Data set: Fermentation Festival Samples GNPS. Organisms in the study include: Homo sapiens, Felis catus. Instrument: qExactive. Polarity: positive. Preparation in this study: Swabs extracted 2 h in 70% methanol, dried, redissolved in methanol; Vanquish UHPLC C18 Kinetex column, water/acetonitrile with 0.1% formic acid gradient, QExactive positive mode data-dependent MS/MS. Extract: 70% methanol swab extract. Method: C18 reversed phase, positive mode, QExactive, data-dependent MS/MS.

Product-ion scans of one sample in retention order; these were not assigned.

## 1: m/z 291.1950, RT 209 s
# dominant (60-100%)
291.195
# major (25-60%)
107.086,109.065,119.086,123.081,145.101,149.096,163.112,205.122,273.184
# minor (5-25%)
121.101,133.101,135.080,147.080

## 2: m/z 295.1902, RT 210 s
# dominant (60-100%)
209.117
# major (25-60%)
121.101,125.060,127.112,163.112,191.106
# minor (5-25%)
107.086,123.080,125.096,133.101,135.117,181.122,277.179,295.188

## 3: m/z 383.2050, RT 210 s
# dominant (60-100%)
383.201
# major (25-60%)
123.080
# minor (5-25%)
107.086,109.065,121.101,125.096,133.101,135.081,137.096,149.096,153.091,163.112,165.091,209.117

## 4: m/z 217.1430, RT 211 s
# dominant (60-100%)
135.117,153.127
# major (25-60%)
107.086,217.141
# minor (5-25%)
109.101,111.081,111.117,121.101,125.096,143.070,145.101,155.070,159.117,163.111

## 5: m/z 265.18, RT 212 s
# dominant (60-100%)
127.112
# major (25-60%)
155.106
# minor (5-25%)
107.086,109.065,119.086,133.101,149.096,151.111,159.117,161.096,179.107,207.101,247.169,265.178

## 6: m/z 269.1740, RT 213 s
# dominant (60-100%)
107.086,149.132,159.117,165.127,269.174
# major (25-60%)
111.081,117.070,121.101,127.112,131.085,133.101,135.117,177.127
# minor (5-25%)
125.096

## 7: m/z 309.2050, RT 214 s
# dominant (60-100%)
205.122
# major (25-60%)
127.112,223.133,291.195,309.202
# minor (5-25%)
107.086,109.065,123.080,125.096,137.096,163.111,187.111,193.122,273.184

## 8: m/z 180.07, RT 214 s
# dominant (60-100%)
105.034
# minor (5-25%)
115.007,133.017,151.028,173.048

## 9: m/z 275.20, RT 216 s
# dominant (60-100%)
275.200
# major (25-60%)
105.070,119.086,133.101,147.117
# minor (5-25%)
107.086,109.101,121.101,131.085,145.101,149.096,159.116,161.132,257.190

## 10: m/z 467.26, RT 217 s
# dominant (60-100%)
251.125,467.262
# minor (5-25%)
123.042,125.096,167.068,233.115,265.141,291.156,293.135,309.166,351.178,449.251

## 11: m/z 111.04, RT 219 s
# dominant (60-100%)
111.081
# major (25-60%)
111.044

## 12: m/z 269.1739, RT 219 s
# dominant (60-100%)
149.132,159.117,165.127
# major (25-60%)
107.086,121.101,127.112,133.101,135.117,147.116,177.127,269.175
# minor (5-25%)
109.101,111.081,155.106
